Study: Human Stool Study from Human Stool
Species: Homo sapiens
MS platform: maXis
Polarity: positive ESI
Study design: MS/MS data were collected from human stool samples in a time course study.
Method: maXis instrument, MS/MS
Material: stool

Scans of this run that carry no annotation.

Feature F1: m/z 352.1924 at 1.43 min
59.950 17
110.076 22
119.052 27
120.080 30
129.101 51
136.076 100
139.086 42
144.080 17
159.078 19
200.162 18
225.077 17
239.146 21
244.122 17
303.189 18

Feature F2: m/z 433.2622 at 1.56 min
101.069 19
128.106 25
129.103 15
173.130 100
174.129 28
185.165 21
187.109 50
187.146 16
201.129 24
215.138 30
233.149 18
311.167 17
329.178 17
371.183 18

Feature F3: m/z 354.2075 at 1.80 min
119.052 15
129.105 24
136.077 100
137.096 14
138.130 16
139.087 21
147.045 43
171.147 15
181.100 14
181.134 16
183.149 16
240.133 21
256.166 14
339.209 19

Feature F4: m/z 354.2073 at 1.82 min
66.016 9
119.048 24
129.102 38
136.077 100
137.081 22
147.043 19
183.145 11
189.122 11
222.120 18
240.137 13
292.129 14
295.675 9
311.202 10
339.198 12

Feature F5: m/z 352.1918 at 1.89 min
91.058 13
119.052 13
129.103 55
136.076 100
137.075 12
147.043 12
222.129 15
229.124 10
239.150 18
239.930 10
240.134 20
257.164 10
268.164 11
339.205 11

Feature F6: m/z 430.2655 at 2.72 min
143.118 100
157.126 24
171.114 33
171.149 19
173.124 21
199.145 24
201.119 36
203.142 23
213.159 35
215.140 30
228.137 29
281.097 26
321.212 19
358.205 21

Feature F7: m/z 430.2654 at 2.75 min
141.105 18
143.119 100
157.135 29
159.111 15
171.113 69
198.100 19
199.143 17
201.122 29
203.105 22
203.140 17
215.139 21
228.137 26
313.220 22
355.190 21

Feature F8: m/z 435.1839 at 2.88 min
120.085 13
136.076 12
157.136 13
173.128 13
191.116 13
237.127 11
287.107 21
300.101 11
303.185 10
313.220 10
361.149 34
362.144 18
433.236 11
435.184 100

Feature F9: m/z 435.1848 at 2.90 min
177.103 34
196.057 21
206.089 18
217.112 19
221.124 23
227.098 23
240.138 25
256.091 21
257.141 20
268.056 25
309.157 25
361.149 37
362.147 20
435.182 100

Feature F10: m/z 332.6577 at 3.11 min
110.073 65
116.068 13
120.082 33
135.069 17
136.076 79
156.078 100
174.090 17
192.100 19
215.137 17
235.118 35
237.123 27
238.121 19
253.130 24
254.115 13

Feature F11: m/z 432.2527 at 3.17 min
91.055 16
129.102 41
136.077 100
147.045 20
175.109 31
181.097 14
185.164 17
197.129 15
229.121 13
239.148 23
240.134 27
264.141 16
292.128 20
339.211 16

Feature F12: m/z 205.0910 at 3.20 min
100.990 46
117.036 12
126.039 14
136.062 13
139.052 100
141.894 12
142.999 27
145.016 92
161.064 57
163.029 78
167.966 14
181.037 27
183.077 30
189.043 46
